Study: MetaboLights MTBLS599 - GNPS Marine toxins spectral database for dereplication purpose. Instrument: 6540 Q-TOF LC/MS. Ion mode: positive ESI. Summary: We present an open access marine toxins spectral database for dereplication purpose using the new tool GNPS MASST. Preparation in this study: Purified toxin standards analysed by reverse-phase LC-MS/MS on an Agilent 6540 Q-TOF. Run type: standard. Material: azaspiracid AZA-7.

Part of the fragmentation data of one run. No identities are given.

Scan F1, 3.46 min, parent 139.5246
strong (>30%): 62.929 64.927
medium (5-30%): 65.038 67.054 69.070 71.048 77.038 79.054 81.070 89.059 91.053 95.085 102.091 105.070 119.085 123.079 123.116 124.112

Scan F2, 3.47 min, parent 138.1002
strong (>30%): 62.929 64.927 77.038
medium (5-30%): 65.038 67.054 73.028 79.054 80.052 81.069 84.080 89.059 90.976 91.054 93.069 95.085 102.091 107.085 123.116

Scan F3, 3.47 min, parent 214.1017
strong (>30%): 62.929 64.927 77.038
medium (5-30%): 67.053 69.069 71.048 73.028 79.053 81.069 87.044 89.059 91.053 93.069 102.091 105.069 123.080 123.115 202.107

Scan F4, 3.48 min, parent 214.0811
strong (>30%): 62.922 64.920 77.030
medium (5-30%): 65.032 67.047 69.062 71.041 79.045 81.061 84.071 87.035 89.049 91.044 95.075 105.058 107.073 123.068 123.103

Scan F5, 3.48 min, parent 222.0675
strong (>30%): 62.922 64.920 77.031
medium (5-30%): 65.031 67.047 69.063 71.042 79.046 81.061 84.072 89.050 91.045 93.060 95.075 102.081 105.059 123.068 123.103

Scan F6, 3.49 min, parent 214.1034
strong (>30%): 62.928 64.927 77.038
medium (5-30%): 67.053 69.069 71.048 79.054 81.069 84.080 87.043 89.059 90.976 91.053 95.085 102.090 105.069 115.053 123.116

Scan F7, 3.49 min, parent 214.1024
strong (>30%): 62.929 64.926 77.038
medium (5-30%): 67.053 69.069 71.049 73.028 79.054 81.069 87.044 89.059 90.975 91.054 95.084 102.090 105.069 115.052 123.116

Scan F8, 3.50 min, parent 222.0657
strong (>30%): 62.922 64.920 77.031
medium (5-30%): 65.031 67.047 69.063 71.042 79.046 81.061 87.035 89.051 91.045 93.060 95.076 102.080 105.058 123.104 133.071

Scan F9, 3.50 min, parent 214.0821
strong (>30%): 62.923 64.921
medium (5-30%): 65.032 67.048 69.063 73.021 77.031 79.047 81.063 87.036 89.051 91.046 93.062 95.075 102.081 105.060 123.105 133.073

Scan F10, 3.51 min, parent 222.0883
strong (>30%): 62.928 64.927 77.038
medium (5-30%): 65.038 67.054 69.069 70.065 71.048 79.054 81.069 87.044 89.059 90.976 91.054 95.084 102.091 105.069 123.115

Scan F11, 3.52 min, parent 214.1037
strong (>30%): 62.928 64.927 77.038
medium (5-30%): 65.039 67.054 69.070 73.028 79.054 81.069 84.080 87.044 89.060 90.976 91.054 93.069 95.085 98.983 102.091

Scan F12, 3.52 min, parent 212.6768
strong (>30%): 62.929 64.927 77.038 91.053
medium (5-30%): 65.038 67.053 70.065 73.028 79.054 81.069 84.081 89.059 93.068 95.085 102.090 105.069 123.080 123.116

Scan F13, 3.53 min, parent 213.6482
strong (>30%): 62.923 64.921 77.031
medium (5-30%): 65.032 67.048 71.042 73.021 79.047 80.042 81.062 84.073 87.036 89.051 91.046 93.060 102.081 105.060 123.105

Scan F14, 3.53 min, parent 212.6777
strong (>30%): 62.928 64.927 67.054 77.038 91.054
medium (5-30%): 65.038 69.069 71.049 79.054 81.069 84.081 89.058 90.976 93.069 95.085 102.091 105.069 123.116

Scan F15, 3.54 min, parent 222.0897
strong (>30%): 62.928 64.927
medium (5-30%): 67.053 69.070 71.048 77.038 79.053 81.070 84.081 87.043 89.058 91.054 93.069 95.084 98.983 102.090 123.079 123.116

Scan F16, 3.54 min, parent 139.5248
strong (>30%): 62.928 64.927 77.038
medium (5-30%): 65.038 67.054 73.028 79.054 81.069 84.080 87.043 89.059 91.054 95.084 98.984 102.091 105.069 123.080 123.116

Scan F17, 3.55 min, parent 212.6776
strong (>30%): 62.929 64.927 77.038 81.069
medium (5-30%): 67.054 69.070 70.065 71.049 79.054 84.080 87.044 89.060 91.053 93.070 95.084 102.090 105.069 133.086

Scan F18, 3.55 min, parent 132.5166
strong (>30%): 62.928 64.927 67.054 77.038
medium (5-30%): 65.038 69.069 71.049 73.028 79.054 81.070 87.044 89.059 91.054 93.069 95.085 102.091 105.069 123.116

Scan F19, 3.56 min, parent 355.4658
strong (>30%): 62.929 64.927 67.054 77.038 89.059
medium (5-30%): 65.039 69.069 71.048 79.054 81.068 84.080 87.043 91.054 93.068 95.085 102.090 105.069 133.085

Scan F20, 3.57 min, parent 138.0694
strong (>30%): 62.922 64.920 77.031
medium (5-30%): 65.032 67.047 69.062 70.057 71.042 79.046 81.061 84.072 87.034 89.050 91.045 93.060 95.075 102.081 105.059

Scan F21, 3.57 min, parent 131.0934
strong (>30%): 62.928 64.927 77.038
medium (5-30%): 67.054 69.069 71.049 73.027 79.053 81.069 87.044 89.059 90.976 91.053 93.069 95.085 102.091 105.070 123.116

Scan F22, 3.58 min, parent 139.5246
strong (>30%): 62.929 64.927 77.038
medium (5-30%): 65.038 67.054 69.069 70.065 71.048 73.028 79.054 81.069 84.080 89.059 91.053 93.069 95.085 102.090 105.070

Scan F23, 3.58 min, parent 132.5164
strong (>30%): 62.929 64.927 77.038
medium (5-30%): 65.038 67.054 69.070 70.065 71.050 79.053 81.070 84.081 87.044 89.059 91.054 93.069 95.084 102.090 105.069

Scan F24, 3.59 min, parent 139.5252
strong (>30%): 62.928 64.927
medium (5-30%): 67.053 69.069 71.049 77.038 79.054 80.052 81.068 89.059 90.977 91.053 94.066 95.085 102.091 105.070 107.085 123.080

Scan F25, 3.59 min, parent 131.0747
strong (>30%): 62.928 64.926 77.038 89.059 91.054
medium (5-30%): 65.039 67.054 70.064 71.048 79.054 81.069 84.080 93.069 95.084 102.090 105.069 107.085 123.116

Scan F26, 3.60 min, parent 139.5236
strong (>30%): 62.929 64.927
medium (5-30%): 67.054 69.070 70.065 71.049 73.028 77.038 79.054 81.069 84.080 89.059 91.054 98.983 102.091 105.068 123.081 123.116

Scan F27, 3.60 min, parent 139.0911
strong (>30%): 62.928 64.926 77.038 89.058
medium (5-30%): 67.054 69.070 70.065 71.048 73.027 79.053 81.069 84.080 87.043 90.977 91.053 102.090 105.069 123.116

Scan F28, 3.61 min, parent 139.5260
strong (>30%): 62.929 64.927 77.038
medium (5-30%): 65.038 67.054 69.069 70.065 71.049 79.054 81.070 87.043 89.059 90.976 91.054 95.085 102.091 105.069 123.080

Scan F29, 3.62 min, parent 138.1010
strong (>30%): 62.929 64.927
medium (5-30%): 65.038 67.054 69.070 73.027 77.038 79.054 81.069 84.080 87.043 89.059 91.053 93.069 95.085 105.068 107.084 123.116

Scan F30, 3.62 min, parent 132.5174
strong (>30%): 62.928 64.927
medium (5-30%): 65.038 67.054 70.065 71.049 77.038 79.053 81.069 87.043 89.059 91.054 93.069 94.064 95.085 102.090 105.069 119.084

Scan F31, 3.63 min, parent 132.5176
strong (>30%): 62.929 64.927
medium (5-30%): 65.038 67.054 70.064 71.048 73.027 77.038 79.054 80.052 81.069 87.043 89.059 91.053 95.085 102.090 105.068 123.115

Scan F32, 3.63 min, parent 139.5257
strong (>30%): 62.929 64.926 77.038
medium (5-30%): 65.038 67.054 69.069 71.049 73.028 79.053 81.069 87.044 89.060 91.053 93.069 95.085 102.090 105.068 123.080

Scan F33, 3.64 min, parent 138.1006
strong (>30%): 62.929 64.927
medium (5-30%): 67.053 69.069 70.065 71.048 73.028 77.038 79.054 81.069 87.044 89.059 90.976 91.054 93.069 95.085 102.090 123.115

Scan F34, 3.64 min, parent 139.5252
strong (>30%): 62.929 64.927 89.059
medium (5-30%): 65.038 67.053 69.069 70.065 73.028 77.038 79.053 81.069 83.048 87.043 91.053 93.070 95.084 102.091 119.084

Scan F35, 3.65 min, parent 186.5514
strong (>30%): 62.923 64.920 67.047 89.051
medium (5-30%): 65.031 69.062 71.042 73.021 77.031 79.046 81.061 87.035 90.967 91.045 95.075 102.081 123.067 123.104

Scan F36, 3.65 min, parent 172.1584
strong (>30%): 62.928 64.927 77.038
medium (5-30%): 65.038 67.053 69.069 70.064 71.049 79.054 81.069 84.082 87.043 89.059 91.054 93.069 95.085 105.068 119.085

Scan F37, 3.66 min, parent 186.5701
strong (>30%): 62.929 64.927 77.038
medium (5-30%): 67.053 69.069 70.064 71.049 73.027 79.053 81.069 87.043 89.059 90.975 91.054 93.069 95.085 105.068 123.116

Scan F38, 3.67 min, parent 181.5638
strong (>30%): 62.923 64.921 89.051
medium (5-30%): 67.048 69.063 70.058 71.043 73.022 77.031 79.047 81.062 84.073 87.036 91.045 93.060 95.076 105.060 123.104

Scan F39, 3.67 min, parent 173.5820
strong (>30%): 62.928 64.927 77.038
medium (5-30%): 65.038 67.053 69.070 70.065 71.048 73.028 79.054 81.070 87.043 89.059 91.054 93.068 102.090 105.068 123.080

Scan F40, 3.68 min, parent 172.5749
strong (>30%): 62.928 64.927 77.038
medium (5-30%): 65.038 67.054 69.069 70.065 71.049 73.028 79.054 81.069 87.044 89.059 91.053 105.069 123.080 123.116 133.086

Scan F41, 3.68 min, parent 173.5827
strong (>30%): 62.928 64.927
medium (5-30%): 67.053 69.069 70.065 71.049 73.028 77.038 79.054 80.054 81.069 87.044 89.059 91.053 93.069 95.085 105.068 123.115

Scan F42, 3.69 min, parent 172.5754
strong (>30%): 62.929 64.926
medium (5-30%): 67.054 73.028 77.038 79.053 81.069 84.080 87.044 89.059 91.054 93.069 95.086 102.090 105.068 107.085 123.116 133.085

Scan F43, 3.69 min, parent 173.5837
strong (>30%): 62.928 64.927 77.038 89.059
medium (5-30%): 65.039 67.054 69.070 70.065 71.049 73.027 79.054 81.070 84.080 87.043 91.054 107.084 123.080 123.117

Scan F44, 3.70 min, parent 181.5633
strong (>30%): 62.923 64.920
medium (5-30%): 65.031 67.047 69.063 70.058 71.042 73.021 77.030 79.046 81.062 87.035 89.050 91.045 93.060 102.081 123.068 123.105

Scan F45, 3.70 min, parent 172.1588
strong (>30%): 62.929 64.927 77.038
medium (5-30%): 67.054 69.070 70.064 71.048 73.028 79.053 81.069 84.081 89.059 90.976 91.053 93.069 105.069 107.085 123.117

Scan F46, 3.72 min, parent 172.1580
strong (>30%): 62.929 64.927 77.038 89.059
medium (5-30%): 67.054 69.069 70.065 71.049 73.028 79.054 81.069 87.043 91.054 93.069 95.084 98.983 102.090 105.069

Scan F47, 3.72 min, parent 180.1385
strong (>30%): 62.923 64.921 77.031 89.051
medium (5-30%): 65.032 67.048 69.064 70.059 73.022 79.047 81.063 91.046 93.060 95.075 98.975 105.060 123.105 133.074

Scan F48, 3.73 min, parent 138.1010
strong (>30%): 62.929 64.927
medium (5-30%): 65.038 67.054 69.069 70.065 71.049 73.028 77.038 79.054 81.069 84.080 87.044 89.059 91.054 102.090 105.068 119.085

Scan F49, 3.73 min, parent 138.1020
strong (>30%): 62.929 64.927 77.038
medium (5-30%): 65.038 67.054 69.069 70.065 71.049 73.028 79.054 81.070 84.081 87.043 89.059 91.053 93.069 105.070 107.085

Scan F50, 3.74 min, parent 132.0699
strong (>30%): 62.923 64.920 89.051
medium (5-30%): 67.047 69.063 70.058 71.042 73.021 77.031 79.047 81.061 87.035 91.044 93.059 95.075 102.081 105.059 123.068

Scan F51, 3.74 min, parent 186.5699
strong (>30%): 62.929 64.926 77.038 89.059
medium (5-30%): 67.053 70.065 71.048 79.054 80.050 81.069 87.044 91.053 93.067 102.091 105.068 123.079 123.115 133.064

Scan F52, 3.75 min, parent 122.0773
strong (>30%): 62.928 64.926 77.038
medium (5-30%): 65.038 67.053 69.069 70.065 71.049 73.028 79.054 81.070 87.044 89.059 91.054 93.068 95.085 98.983 105.069

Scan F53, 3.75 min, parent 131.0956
strong (>30%): 62.929 64.927 77.038 89.059 91.054
medium (5-30%): 65.038 67.053 69.033 69.069 70.064 71.048 73.028 79.053 81.069 87.044 93.069 102.090 105.069

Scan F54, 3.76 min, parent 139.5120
strong (>30%): 62.922 64.920
medium (5-30%): 65.032 67.048 69.063 70.058 71.042 73.021 77.031 79.046 81.061 89.051 90.968 91.045 95.075 105.060 123.103 133.051

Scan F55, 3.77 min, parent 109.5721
strong (>30%): 62.928 64.927 77.038
medium (5-30%): 65.038 67.054 69.070 70.065 73.028 79.054 81.070 87.045 89.059 90.976 91.053 95.085 98.984 102.091 105.069

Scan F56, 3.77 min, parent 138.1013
strong (>30%): 62.928 64.927 77.038 89.059
medium (5-30%): 65.038 67.054 70.064 71.049 73.027 79.053 81.069 87.044 91.054 93.069 95.085 102.090 105.069 133.064

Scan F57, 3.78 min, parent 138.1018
strong (>30%): 62.929 64.927 77.038 89.059
medium (5-30%): 65.038 67.054 69.069 70.065 71.049 79.053 80.052 81.069 87.043 91.053 93.069 95.085 119.084 133.064

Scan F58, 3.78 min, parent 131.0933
strong (>30%): 62.929 64.927 77.038 89.059
medium (5-30%): 65.038 67.053 70.065 71.049 79.053 80.055 81.069 90.976 91.054 93.069 105.069 107.085 119.085 123.116

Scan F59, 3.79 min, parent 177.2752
strong (>30%): 62.929 64.926
medium (5-30%): 67.053 69.070 70.065 77.038 79.054 81.069 84.080 87.043 89.059 91.054 95.085 98.984 102.090 107.085 119.085 133.064

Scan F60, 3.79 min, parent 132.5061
strong (>30%): 62.923 64.921 77.032 89.052
medium (5-30%): 65.033 67.048 69.063 70.059 71.043 79.047 81.062 84.074 87.036 91.046 95.078 105.061 107.075 123.068

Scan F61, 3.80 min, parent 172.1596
strong (>30%): 62.928 64.927 77.038 89.059
medium (5-30%): 65.039 67.054 70.064 71.049 73.028 79.054 81.069 87.043 90.976 91.054 93.069 105.069 123.080 133.064

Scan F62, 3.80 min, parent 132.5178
strong (>30%): 62.929 64.926 89.059
medium (5-30%): 65.038 67.054 69.069 70.065 71.048 73.028 77.039 79.054 81.069 83.049 87.044 91.053 93.069 95.084 105.069

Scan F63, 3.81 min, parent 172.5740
strong (>30%): 62.929 64.926 77.038 89.059
medium (5-30%): 67.053 69.069 70.065 71.048 73.028 79.054 81.070 91.053 93.069 95.085 105.069 119.085 123.116 133.064

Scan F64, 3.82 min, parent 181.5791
strong (>30%): 62.929 64.927 89.059
medium (5-30%): 65.038 67.054 69.069 70.066 73.028 77.038 79.053 81.069 87.043 90.976 91.054 93.069 95.085 105.069 123.116

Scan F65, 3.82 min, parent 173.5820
strong (>30%): 62.929 64.927 77.038 89.059
medium (5-30%): 67.053 69.069 70.065 73.028 79.054 81.069 84.081 87.044 91.054 93.069 95.085 105.069 107.084 133.064

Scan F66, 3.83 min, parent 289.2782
strong (>30%): 62.928 64.926 89.059
medium (5-30%): 67.054 69.069 70.064 73.027 77.038 79.054 81.070 87.043 91.054 95.084 102.090 105.070 107.085 123.079 123.116

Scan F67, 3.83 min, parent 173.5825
strong (>30%): 62.929 64.927 77.038 89.059
medium (5-30%): 65.039 67.054 69.069 70.065 73.028 79.053 81.069 87.043 90.975 91.054 95.084 102.091 105.069 123.116

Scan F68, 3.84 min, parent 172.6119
strong (>30%): 62.928 64.927 77.038 89.059
medium (5-30%): 65.037 67.053 69.069 70.064 71.048 73.027 79.053 80.052 81.069 87.044 91.054 93.069 102.091 105.069

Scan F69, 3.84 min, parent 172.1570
strong (>30%): 62.928 64.927 77.037 89.059 91.054
medium (5-30%): 67.054 69.069 70.065 71.049 73.028 79.053 81.069 83.085 87.043 90.976 93.069 95.085 105.069

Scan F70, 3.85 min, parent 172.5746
strong (>30%): 62.929 64.927 77.038 89.059
medium (5-30%): 65.038 67.053 69.069 70.065 71.049 73.028 79.054 81.069 87.043 91.054 93.070 95.085 105.070 133.084

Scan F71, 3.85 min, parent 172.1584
strong (>30%): 62.928 64.927 67.053 77.038 89.059
medium (5-30%): 65.038 69.069 70.064 73.028 79.054 81.070 87.044 91.053 93.068 95.084 102.091 105.069 123.115

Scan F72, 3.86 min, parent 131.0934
strong (>30%): 62.929 64.926
medium (5-30%): 65.038 67.053 69.070 70.065 71.049 73.028 77.038 79.054 81.069 87.044 89.059 90.976 91.054 95.084 102.090 105.069

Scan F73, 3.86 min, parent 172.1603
strong (>30%): 62.928 64.927 89.059
medium (5-30%): 65.038 67.054 70.065 71.085 73.028 77.037 79.054 80.054 81.069 87.043 91.054 93.070 95.084 105.069 133.085

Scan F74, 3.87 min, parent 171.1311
strong (>30%): 62.928 64.927 77.038 89.059
medium (5-30%): 67.054 69.069 70.065 71.049 73.028 79.054 81.069 87.043 90.976 91.053 93.069 95.085 119.084 123.115
